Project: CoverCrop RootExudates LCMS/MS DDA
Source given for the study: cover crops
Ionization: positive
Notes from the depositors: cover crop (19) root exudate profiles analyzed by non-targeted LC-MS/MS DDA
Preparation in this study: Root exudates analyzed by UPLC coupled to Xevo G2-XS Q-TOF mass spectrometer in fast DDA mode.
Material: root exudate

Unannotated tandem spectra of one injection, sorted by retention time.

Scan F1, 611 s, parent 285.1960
strong (>30%): 67.060 69.073 79.054 81.062 81.070 87.024 121.102 141.078 175.096 175.114 184.123 186.128 200.150 213.166 235.139 250.162
medium (5-30%): 97.108 109.102 119.053 119.092 123.109 143.087 145.067 156.078 159.066 171.105 188.106 188.114 189.134 192.100 197.006 215.088 244.093 268.092 268.118 285.194

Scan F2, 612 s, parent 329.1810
strong (>30%): 187.112
medium (5-30%): 171.082 188.113 199.109 199.121 213.134 227.143 247.168
weak (<5%): 117.066 137.065 145.064 147.096 172.085 188.125 191.147 197.103 200.145 208.121 209.080 213.123 228.143 228.175 243.087 246.973 251.180 260.234 269.187 312.191

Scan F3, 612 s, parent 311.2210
strong (>30%): 60.041 77.039 95.090 114.929 119.047 123.117 137.093 137.140 149.126 159.103 165.037 172.127 175.137 179.186 197.090 198.133 199.026 199.111 204.987 205.198 213.120 215.132 223.106 250.121 252.186 266.195 268.118 270.223 271.073 278.095 279.119 281.100 294.220 294.234 295.157 295.224

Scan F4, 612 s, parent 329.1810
strong (>30%): 187.113
medium (5-30%): 80.061 85.068 119.020 167.124 171.084 188.111 188.119 199.113 201.074 213.122 213.136 223.100 226.133 227.085 227.145 228.144 230.195 288.118 294.228 300.149 311.190 311.226 312.208 312.246
weak (<5%): 141.041 143.055 143.084 160.111 172.091 175.063 281.091 282.061 289.230 289.283 302.205

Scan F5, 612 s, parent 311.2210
strong (>30%): 81.076 83.089 95.051 95.087 117.068 137.137 169.105 195.108 198.123 198.131 215.166 222.071 224.142 225.081 226.160 231.206 235.170 239.125 242.154 251.167 252.181 253.212 256.138 265.114 283.231 294.187 295.242 311.224
medium (5-30%): 60.081 109.099 149.135 213.152 215.126 226.088 227.166 265.135

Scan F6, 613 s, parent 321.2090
strong (>30%): 67.050 110.075 123.119 133.102 135.122 145.095 145.100 161.143 164.874 180.094 207.116 211.130 213.129 223.135 234.147 235.160 237.147 239.113 260.078 263.122 272.246 278.082 278.199 279.203 281.045 281.062 289.089 290.115 292.202 293.132 293.219 303.148 304.123 304.184 305.114 305.126

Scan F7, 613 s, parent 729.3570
strong (>30%): 567.324 729.366
medium (5-30%): 567.305 568.310 568.327
weak (<5%): 151.066 191.026 221.064 339.251 422.755 437.206 449.102 465.251 467.201 468.214 516.286 523.502 567.751 589.527 607.075 615.093 626.962 627.301 632.196 648.362 670.722 688.974 689.330 690.073 711.277 720.751

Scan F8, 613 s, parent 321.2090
strong (>30%): 109.100 121.007 123.119 162.059 175.151 175.164 180.089 186.062 192.187 194.244 197.103 198.094 199.190 201.022 207.114 208.127 217.113 218.193 219.120 222.096 223.109 231.134 236.128 237.161 239.035 239.107 260.128 271.245 280.251 280.266 289.107 291.159 304.106 304.145 306.087 321.214

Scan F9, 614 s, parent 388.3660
strong (>30%): 91.055 296.331
medium (5-30%): 297.336
weak (<5%): 92.057 92.065

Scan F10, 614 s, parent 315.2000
strong (>30%): 71.048 89.059 93.072 117.070 121.067 125.101 126.110 144.086 179.104 187.133 188.139 189.127 191.106 195.121 212.141 217.122 219.107 227.141 232.940 233.138 242.186 243.192 244.205 259.116 259.175 259.220 283.148 298.190 299.120 309.174

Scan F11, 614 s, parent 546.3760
strong (>30%): 133.086 165.088 177.113 209.115 291.240
medium (5-30%): 85.100 89.060 117.094 121.063 121.071 134.083 147.087 165.098 166.104 211.131 247.208 247.217 302.212 315.187 335.258 365.149 376.105 379.224 383.112 385.235 403.236 442.966 460.234 464.190 465.125 472.390 497.264 497.311 518.373 529.357 530.374

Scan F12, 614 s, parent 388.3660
strong (>30%): 91.055 296.332
medium (5-30%): 297.336

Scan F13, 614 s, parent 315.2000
strong (>30%): 114.902 129.910 131.050 148.113 161.099 169.160 176.139 185.132 193.119 225.109 233.137 241.095 259.173 260.154 273.153 298.162
medium (5-30%): 129.076 139.886 172.112 190.134 203.168 213.073 259.104 274.026 275.199 298.192 298.234 311.327

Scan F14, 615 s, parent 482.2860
strong (>30%): 117.102 127.077 156.061 156.081 181.083 195.070 198.062 297.160 364.180 371.046 441.298
medium (5-30%): 85.058 112.112 117.096 121.101 127.036 131.068 157.051 248.097 252.107 258.991 287.091 301.076 302.322 323.201 328.165 360.181 373.276 374.698 381.156 382.186 401.089 403.258 409.212 413.697 420.277

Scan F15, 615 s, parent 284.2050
strong (>30%): 123.121 185.119 198.128 242.103
medium (5-30%): 67.059 78.043 105.068 116.026 133.072 133.103 139.110 151.009 152.052 161.101 165.061 170.104 184.113 186.134 199.136 201.169 212.142 212.155 213.150 222.140 226.158 227.068 237.152 239.166 241.107 241.185 242.157 244.145 247.112 266.196 267.207 278.981

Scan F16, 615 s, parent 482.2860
strong (>30%): 133.090 144.081 186.146 241.083 245.101 297.176 340.232 379.311 381.190 390.229 399.203 441.300 442.197 442.238 450.258
medium (5-30%): 89.061 129.072 133.084 218.119 251.055 252.116 280.151 288.774 305.294 355.138 359.163 360.141 370.948 371.046 406.428 407.207 419.147 465.429

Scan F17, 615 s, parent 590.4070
strong (>30%): 89.059 133.083 133.090 291.225 335.272
medium (5-30%): 103.079 121.070 134.091 147.083 163.049 163.121 165.101 166.099 177.110 177.136 191.117 209.118 211.137 247.207 247.220 254.142 255.154 265.162 273.231 291.238 292.253 324.904 346.239 359.210 403.230 447.253 447.266 505.147 529.367 549.273 573.408

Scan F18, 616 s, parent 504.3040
strong (>30%): 383.119
medium (5-30%): 100.114 149.140 178.110 260.111 270.991 271.084 279.191 281.193 281.965 283.007 299.022 307.163 307.181 325.030 333.226 337.267 341.066 348.212 353.069 357.235 367.101 380.104 381.116 382.108 382.133 383.987 387.141 401.672 420.208 422.174 424.138 424.161 433.191 479.388 495.264

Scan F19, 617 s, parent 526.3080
strong (>30%): 133.089 247.222 277.172 358.098 371.806 467.186 468.294 487.226 487.242
medium (5-30%): 159.078 173.059 219.169 225.131 229.006 291.159 297.191 342.160 343.212 371.158 401.134 402.292 442.343 448.170 466.064 485.184 487.298 494.300 499.236 504.617 512.170

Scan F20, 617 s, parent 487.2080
strong (>30%): 365.144
weak (<5%): 140.070 259.157 333.103 367.287 371.163 383.156

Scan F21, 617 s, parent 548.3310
strong (>30%): 129.026 161.020 165.087 177.116 247.112 268.008 324.185 348.171 359.208 371.164 389.208 401.277 401.295 401.306 402.290 425.184 426.139 449.288 452.255 466.166 485.293 507.242 508.089
medium (5-30%): 189.099 370.334 395.176 427.939 452.279 467.204 539.274

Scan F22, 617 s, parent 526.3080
strong (>30%): 487.237
medium (5-30%): 127.043 133.084 133.090 210.083 210.099 228.234 361.342 396.224 412.289 421.240 437.217 443.243 449.262 450.250 486.287

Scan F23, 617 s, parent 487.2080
strong (>30%): 365.147
weak (<5%): 73.034 222.145 231.194 248.953 447.156

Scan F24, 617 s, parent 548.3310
strong (>30%): 171.114 257.032 291.248 372.169 411.246 462.722 466.992
medium (5-30%): 59.051 98.103 98.983 117.086 150.138 167.011 177.110 178.940 208.069 239.201 297.163 305.167 325.171 325.203 327.190 361.212 363.064 383.326 403.338 421.674 460.299 467.211 478.343 481.204 481.220 498.313 503.305 509.214 531.241

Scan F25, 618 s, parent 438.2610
strong (>30%): 109.055 121.068 133.086 211.192 239.062 267.206 371.155 393.273 398.230 398.273 399.430
medium (5-30%): 81.074 103.040 117.093 121.064 138.017 176.121 183.075 197.053 201.159 204.996 223.106 254.083 259.062 265.036 272.076 321.314 333.168 339.106 356.315 393.198 397.202 416.746 421.271

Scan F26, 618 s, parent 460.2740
strong (>30%): 59.051 89.064 123.120 135.127 147.074 175.137 178.118 180.190 188.016 195.120 195.127 251.107 303.156 378.315 379.119 384.291 397.208 419.215 421.128 443.307

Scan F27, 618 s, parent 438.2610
strong (>30%): 71.090 83.087 117.088 117.100 133.104 166.161 178.168 183.036 229.049 240.995 255.129 259.067 266.148 296.262 298.347 307.073 314.139 337.136 356.192 357.807 365.140 371.157 387.699 390.304 397.180 404.215 420.073 420.418 422.171
medium (5-30%): 173.031 275.172 278.038 315.158 341.158 416.193

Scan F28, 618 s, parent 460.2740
strong (>30%): 85.099 121.068 175.125 175.140 179.102 195.127 199.093 228.135 232.118 233.076 236.210 241.100 273.170 295.718 304.338 331.212 335.225 343.224 360.095 361.307 363.303 363.315 364.312 372.197 378.118 396.191 414.334 420.226 440.310 452.295
medium (5-30%): 358.283

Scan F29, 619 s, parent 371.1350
strong (>30%): 331.206
medium (5-30%): 120.009 121.100 145.069 145.101 152.056 155.077 173.090 185.042 191.085 210.146 213.162 221.207 228.111 238.073 257.243 261.142 288.962 293.211 297.174 303.213 307.125 310.245 320.242 330.257 331.232 331.302 350.196 353.208 354.306

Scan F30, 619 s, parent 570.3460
strong (>30%): 115.076 122.062 122.107 133.081 144.082 205.003 218.116 218.126 243.117 266.169 279.153 283.918 291.090 291.216 314.280 315.134 364.005 367.172 371.160 405.307 451.231 472.236 475.688 487.220 488.145 488.758 511.274 528.013 538.794 547.275 559.608 559.732

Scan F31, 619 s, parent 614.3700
strong (>30%): 89.060 89.066 175.129 364.193 568.280 607.266
medium (5-30%): 89.055 144.070 191.072 233.180 247.227 247.263 256.075 276.191 289.188 291.225 301.079 383.946 385.236 387.139 405.181 407.210 411.746 414.027 429.277 429.345 461.285 495.259 500.684 510.735 565.247 573.358 581.303 595.236

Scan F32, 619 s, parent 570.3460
strong (>30%): 85.096 105.033 132.076 144.074 148.085 159.101 174.129 177.118 183.098 188.105 222.190 252.153 261.175 307.190 321.889 323.173 330.054 332.362 362.825 371.165 429.983 432.190 460.738 462.424 488.234 488.382 495.252 500.681 529.322 536.192 539.268 552.316 553.106 559.641

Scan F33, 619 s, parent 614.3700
strong (>30%): 89.058 117.089 133.089 148.085 162.063 225.130 240.189 259.182 292.084 320.006 334.246 351.179 357.153 371.174 371.266 385.194 392.151 404.114 410.725 416.230 443.760 459.184 478.658 497.316 497.816 503.297 503.929 553.304 555.812 558.924 568.365 569.327 588.308 592.394 596.163 598.276

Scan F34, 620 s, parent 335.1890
strong (>30%): 79.058 83.091 85.068 91.059 93.070 95.084 105.070 107.092 119.088 121.073 121.101 123.119 126.087 135.125 137.136 139.120 181.139 194.130 252.124 317.208 318.145 319.299 321.082
medium (5-30%): 71.087 77.040 83.083 125.023 133.110 138.962 146.095 193.002 223.112 233.045 290.076 295.267 319.141

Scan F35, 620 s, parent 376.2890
strong (>30%): 215.090 326.227 376.287
medium (5-30%): 89.066 99.120 109.072 122.071 135.009 139.909 140.037 168.092 179.113 193.100 193.983 199.075 211.114 214.082 216.114 228.081 264.196 291.849 294.199 302.283 322.259 333.101 335.141 335.189 335.237 336.181 369.344

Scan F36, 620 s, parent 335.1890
strong (>30%): 83.094 91.050 95.088 95.096 105.073 109.100 116.995 125.146 138.006 147.113 163.148 173.142 189.168 194.999 245.243 251.095 261.086 275.093 277.190 300.242 317.190 318.316
medium (5-30%): 69.070 79.052 81.072 93.068 109.110 112.077 114.091 165.124 175.150 224.841 244.151 248.054 318.147 318.205

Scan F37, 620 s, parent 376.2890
strong (>30%): 335.143 336.232 376.294
medium (5-30%): 114.091 125.030 135.081 137.016 158.106 166.035 175.053 176.060 178.051 204.065 204.092 218.863 223.076 247.157 251.130 254.139 255.136 266.020 272.244 278.058 278.239 285.110 290.170 294.143 294.193 331.211 335.215 335.230 336.224 336.253 350.085 351.959 358.358

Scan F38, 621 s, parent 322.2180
strong (>30%): 132.988 149.048 183.101 207.910 211.131 214.156 231.219 239.105 262.074 263.241 265.032 267.085 271.241 277.099 278.195 281.052 305.226 307.128 307.220 322.222
medium (5-30%): 94.077 164.874 179.030 190.030 218.095 223.073 237.238 277.769 306.143 307.194

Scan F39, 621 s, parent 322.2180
strong (>30%): 93.070 115.052 133.102 145.085 147.014 147.121 151.154 152.100 155.008 161.102 161.134 169.016 169.024 170.152 171.109 174.132 188.150 220.113 232.095 234.129 238.148 252.138 263.096 265.188 276.085 276.180 279.203 281.046 281.062 281.140 282.054 291.221 293.072 294.159 306.145 306.184

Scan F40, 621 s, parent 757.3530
strong (>30%): 757.363
medium (5-30%): 553.297 554.300
weak (<5%): 159.145 181.155 187.060 356.359 366.808 395.186 395.227 437.210 437.219 438.215 451.228 451.246 461.142 461.238 468.223 479.266 553.324 553.997 559.124 609.239 618.373 659.138 674.361 675.251 716.933 716.970 718.256 724.979 736.757
